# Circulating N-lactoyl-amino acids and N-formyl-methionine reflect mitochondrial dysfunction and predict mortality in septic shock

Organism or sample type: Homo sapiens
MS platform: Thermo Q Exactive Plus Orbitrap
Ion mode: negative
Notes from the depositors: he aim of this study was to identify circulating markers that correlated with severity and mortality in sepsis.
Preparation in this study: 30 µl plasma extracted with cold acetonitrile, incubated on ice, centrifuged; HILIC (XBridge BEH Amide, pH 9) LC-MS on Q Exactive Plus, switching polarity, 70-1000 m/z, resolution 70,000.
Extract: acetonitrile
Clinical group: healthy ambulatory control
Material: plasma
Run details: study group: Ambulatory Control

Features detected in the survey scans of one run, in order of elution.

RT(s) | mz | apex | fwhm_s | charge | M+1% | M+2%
262 | 184.013 | 2.4e5 | 10 | - | - | -
262 | 265.019 | 1.7e5 | 9 | - | - | -
262 | 175.018 | 1.6e5 | 5 | - | - | -
262 | 367.039 | 1.3e5 | 5 | - | - | -
262 | 446.980 | 1.0e5 | 6 | - | - | -
262 | 234.976 | 8.5e4 | 51 | - | - | -
262 | 254.080 | 8.3e4 | 4 | - | - | -
262 | 267.994 | 8.2e4 | 7 | - | - | -
262 | 322.978 | 8.0e4 | 9 | - | - | -
262 | 298.933 | 7.4e4 | 9 | - | - | -
262 | 300.952 | 7.4e4 | 6 | - | - | -
262 | 471.024 | 5.5e4 | 5 | - | - | -
262 | 300.930 | 5.0e4 | 6 | - | - | -
262 | 304.016 | 4.4e4 | 7 | - | - | -
262 | 287.001 | 4.2e4 | 11 | - | - | -
262 | 243.995 | 4.1e4 | 9 | - | - | -
262 | 186.988 | 3.9e4 | 10 | - | - | -
262 | 90.992 | 3.1e4 | 6 | - | - | -
262 | 154.051 | 2.9e4 | 7 | - | - | -
262 | 539.250 | 2.7e4 | 9 | - | - | -
263 | 146.046 | 3.0e5 | 6 | - | - | -
263 | 98.949 | 1.8e5 | 6 | - | - | -
263 | 204.998 | 1.8e5 | 9 | - | - | -
263 | 347.022 | 7.6e4 | 10 | - | - | -
263 | 369.004 | 6.6e4 | 7 | - | - | -
263 | 268.991 | 6.2e4 | 7 | - | - | -
263 | 122.000 | 6.1e4 | 11 | - | - | -
263 | 114.936 | 6.1e4 | 30 | - | - | -
263 | 161.008 | 5.5e4 | 11 | - | - | -
263 | 226.980 | 4.7e4 | 9 | - | - | -
263 | 429.026 | 4.6e4 | 7 | - | - | -
263 | 404.981 | 4.0e4 | 6 | - | - | -
263 | 197.969 | 3.2e4 | 7 | - | - | -
263 | 157.062 | 2.9e4 | 16 | - | - | -
263 | 166.003 | 2.9e4 | 7 | - | - | -
263 | 390.987 | 2.8e4 | 7 | - | - | -
263 | 350.994 | 2.7e4 | 9 | - | - | -
263 | 426.962 | 2.7e4 | 9 | - | - | -
264 | 303.073 | 1.2e5 | 5 | - | - | -
264 | 216.088 | 7.1e4 | 6 | - | - | -
264 | 344.959 | 6.4e4 | 12 | - | - | -
264 | 176.994 | 5.7e4 | 6 | - | - | -
264 | 415.198 | 5.0e4 | 6 | - | - | -
264 | 308.983 | 4.7e4 | 9 | - | - | -
264 | 613.360 | 4.2e4 | 5 | - | - | -
264 | 182.933 | 3.4e4 | 5 | - | - | -
264 | 88.996 | 3.0e4 | 6 | - | - | -
264 | 301.954 | 2.9e4 | 6 | - | - | -
265 | 158.082 | 2.8e5 | 7 | - | - | -
265 | 143.071 | 2.6e5 | 6 | - | - | -
265 | 219.078 | 1.8e5 | 6 | - | - | -
265 | 138.023 | 1.7e5 | 5 | - | - | -
265 | 130.038 | 1.1e5 | 7 | - | - | -
265 | 130.138 | 6.4e4 | 7 | - | - | -
265 | 92.006 | 5.7e4 | 10 | - | - | -
265 | 235.073 | 3.1e4 | 5 | - | - | -
267 | 212.091 | 4.5e5 | 7 | 1 | 9 | -
267 | 130.082 | 2.9e5 | 6 | - | - | -
267 | 130.091 | 2.2e5 | 6 | - | - | -
267 | 131.084 | 1.8e5 | 5 | - | - | -
267 | 170.080 | 1.7e5 | 7 | - | - | -
267 | 130.136 | 1.2e5 | 5 | - | - | -
267 | 252.083 | 9.7e4 | 5 | - | - | -
267 | 132.094 | 8.6e4 | 7 | - | - | -
267 | 233.026 | 6.2e4 | 5 | - | - | -
267 | 195.064 | 5.5e4 | 4 | - | - | -
267 | 174.077 | 4.4e4 | 7 | - | - | -
267 | 262.929 | 4.3e4 | 16 | - | - | -
267 | 294.094 | 3.8e4 | 5 | - | - | -
267 | 226.075 | 3.7e4 | 5 | - | - | -
267 | 188.939 | 3.6e4 | 24 | - | - | -
267 | 320.914 | 3.0e4 | 12 | - | - | -
267 | 227.087 | 2.8e4 | 15 | - | - | -
267 | 228.064 | 2.8e4 | 5 | - | - | -
268 | 188.046 | 2.1e5 | 6 | - | - | -
268 | 222.937 | 1.1e5 | 30 | - | - | -
268 | 347.187 | 6.7e4 | 5 | - | - | -
268 | 304.940 | 6.3e4 | 17 | - | - | -
268 | 215.065 | 5.0e4 | 6 | - | - | -
268 | 171.103 | 4.8e4 | 49 | - | - | -
268 | 220.029 | 4.3e4 | 9 | - | - | -
268 | 204.913 | 2.8e4 | 13 | - | - | -
269 | 181.037 | 7.7e5 | 6 | - | - | -
269 | 116.973 | 4.7e5 | 13 | - | - | -
269 | 152.996 | 2.1e5 | 4 | - | - | -
269 | 204.971 | 1.8e5 | 18 | - | - | -
269 | 118.970 | 1.4e5 | 31 | - | - | -
269 | 286.974 | 8.4e4 | 24 | - | - | -
269 | 146.082 | 8.3e4 | 6 | - | - | -
269 | 156.965 | 8.2e4 | 30 | - | - | -
269 | 220.945 | 7.8e4 | 21 | - | - | -
269 | 345.016 | 5.2e4 | 24 | - | - | -
269 | 280.979 | 5.2e4 | 23 | - | - | -
269 | 320.971 | 5.1e4 | 27 | - | - | -
269 | 270.943 | 5.0e4 | 13 | - | - | -
269 | 238.968 | 4.8e4 | 30 | - | - | -
269 | 368.977 | 4.1e4 | 10 | - | - | -
269 | 224.934 | 4.1e4 | 30 | - | - | -
269 | 302.948 | 3.6e4 | 17 | - | - | -
269 | 196.984 | 3.4e4 | 22 | - | - | -
269 | 352.946 | 3.0e4 | 18 | - | - | -
270 | 275.095 | 2.9e5 | 4 | - | - | -
270 | 155.033 | 2.9e5 | 5 | - | - | -
270 | 191.009 | 2.6e5 | 5 | - | - | -
270 | 215.054 | 1.9e5 | 5 | - | - | -
270 | 234.078 | 1.7e5 | 5 | - | - | -
270 | 153.017 | 1.3e5 | 5 | - | - | -
270 | 237.036 | 1.2e5 | 5 | - | - | -
270 | 231.068 | 1.1e5 | 5 | - | - | -
270 | 262.955 | 8.4e4 | 21 | - | - | -
270 | 141.023 | 5.1e4 | 24 | - | - | -
270 | 282.156 | 4.3e4 | 5 | - | - | -
270 | 253.120 | 4.1e4 | 5 | - | - | -
270 | 255.035 | 4.0e4 | 11 | - | - | -
270 | 386.943 | 2.7e4 | 12 | - | - | -
271 | 187.038 | 7.5e5 | 6 | 1 | 6 | 30
271 | 137.036 | 6.7e5 | 7 | 1 | 7 | -
271 | 293.105 | 6.4e5 | 5 | - | - | -
271 | 144.067 | 5.9e5 | 6 | 1 | 8 | -
271 | 354.141 | 3.4e5 | 5 | - | - | -
271 | 283.078 | 3.0e5 | 7 | - | - | -
271 | 260.024 | 2.7e5 | 10 | - | - | -
271 | 135.055 | 1.8e5 | 5 | - | - | -
271 | 93.046 | 1.8e5 | 7 | - | - | -
271 | 292.109 | 1.8e5 | 5 | - | - | -
271 | 218.028 | 1.7e5 | 5 | - | - | -
271 | 211.083 | 1.4e5 | 7 | - | - | -
271 | 237.025 | 1.4e5 | 5 | - | - | -
271 | 282.006 | 1.4e5 | 8 | - | - | -
271 | 304.044 | 1.1e5 | 7 | - | - | -
271 | 189.067 | 9.7e4 | 11 | - | - | -
271 | 159.047 | 8.7e4 | 5 | - | - | -
271 | 165.077 | 8.4e4 | 6 | - | - | -
271 | 220.083 | 6.9e4 | 15 | - | - | -
271 | 238.994 | 5.9e4 | 6 | - | - | -
271 | 157.037 | 5.6e4 | 18 | - | - | -
271 | 233.057 | 5.6e4 | 12 | - | - | -
271 | 252.089 | 5.4e4 | 5 | - | - | -
271 | 201.054 | 4.6e4 | 5 | - | - | -
271 | 162.049 | 3.4e4 | 25 | - | - | -
271 | 147.947 | 3.0e4 | 24 | - | - | -
273 | 130.051 | 7.3e5 | 6 | - | - | -
273 | 217.053 | 3.0e5 | 5 | - | - | -
273 | 138.017 | 2.4e5 | 6 | - | - | -
273 | 173.994 | 2.3e5 | 6 | - | - | -
273 | 300.112 | 2.1e5 | 8 | - | - | -
273 | 198.038 | 1.4e5 | 6 | - | - | -
273 | 220.021 | 1.3e5 | 5 | - | - | -
273 | 304.084 | 1.3e5 | 6 | - | - | -
273 | 337.126 | 7.5e4 | 5 | - | - | -
273 | 216.056 | 7.0e4 | 5 | - | - | -
273 | 201.013 | 6.9e4 | 5 | - | - | -
273 | 370.137 | 4.4e4 | 10 | - | - | -
274 | 142.051 | 5.6e5 | 8 | 1 | 7 | -
274 | 230.047 | 4.1e5 | 7 | - | - | -
274 | 206.002 | 3.5e5 | 7 | - | - | -
274 | 319.077 | 3.2e5 | 6 | 1 | 13 | -
274 | 159.011 | 2.3e5 | 5 | - | - | -
274 | 233.021 | 2.1e5 | 6 | - | - | -
274 | 287.069 | 1.7e5 | 5 | - | - | -
274 | 120.997 | 1.6e5 | 5 | - | - | -
274 | 161.023 | 1.5e5 | 4 | - | - | -
274 | 100.041 | 1.3e5 | 11 | - | - | -
274 | 279.089 | 1.3e5 | 5 | - | - | -
274 | 207.999 | 1.2e5 | 7 | - | - | -
274 | 176.036 | 8.5e4 | 7 | - | - | -
274 | 203.037 | 8.4e4 | 5 | - | - | -
274 | 219.065 | 7.5e4 | 4 | - | - | -
274 | 233.066 | 6.8e4 | 6 | - | - | -
274 | 312.050 | 6.0e4 | 6 | - | - | -
274 | 290.068 | 5.8e4 | 5 | - | - | -
274 | 141.011 | 5.0e4 | 23 | - | - | -
274 | 253.987 | 4.5e4 | 6 | - | - | -
274 | 140.035 | 3.8e4 | 29 | - | - | -
274 | 261.079 | 3.3e4 | 7 | - | - | -
274 | 149.041 | 3.1e4 | 7 | - | - | -
275 | 258.075 | 4.2e5 | 5 | - | - | -
275 | 102.020 | 3.9e5 | 10 | - | - | -
275 | 188.036 | 3.1e5 | 7 | - | - | -
275 | 222.098 | 2.4e5 | 6 | - | - | -
275 | 145.014 | 2.1e5 | 7 | - | - | -
275 | 260.072 | 1.3e5 | 5 | - | - | -
275 | 270.040 | 1.2e5 | 6 | - | - | -
275 | 82.030 | 1.2e5 | 10 | - | - | -
275 | 322.040 | 1.1e5 | 7 | - | - | -
275 | 322.009 | 9.2e4 | 10 | - | - | -
275 | 340.125 | 9.1e4 | 5 | - | - | -
275 | 173.026 | 7.8e4 | 5 | - | - | -
275 | 208.966 | 7.7e4 | 5 | - | - | -
275 | 232.026 | 7.1e4 | 8 | - | - | -
275 | 311.062 | 6.7e4 | 6 | - | - | -
275 | 233.010 | 6.6e4 | 6 | - | - | -
275 | 194.046 | 5.1e4 | 8 | - | - | -
275 | 352.043 | 4.2e4 | 6 | - | - | -
275 | 175.039 | 3.8e4 | 6 | - | - | -
275 | 336.011 | 3.7e4 | 5 | - | - | -
275 | 410.988 | 3.2e4 | 23 | - | - | -
276 | 181.010 | 4.8e5 | 28 | - | - | -
276 | 369.134 | 4.1e5 | 11 | - | - | -
276 | 246.981 | 3.0e5 | 23 | - | - | -
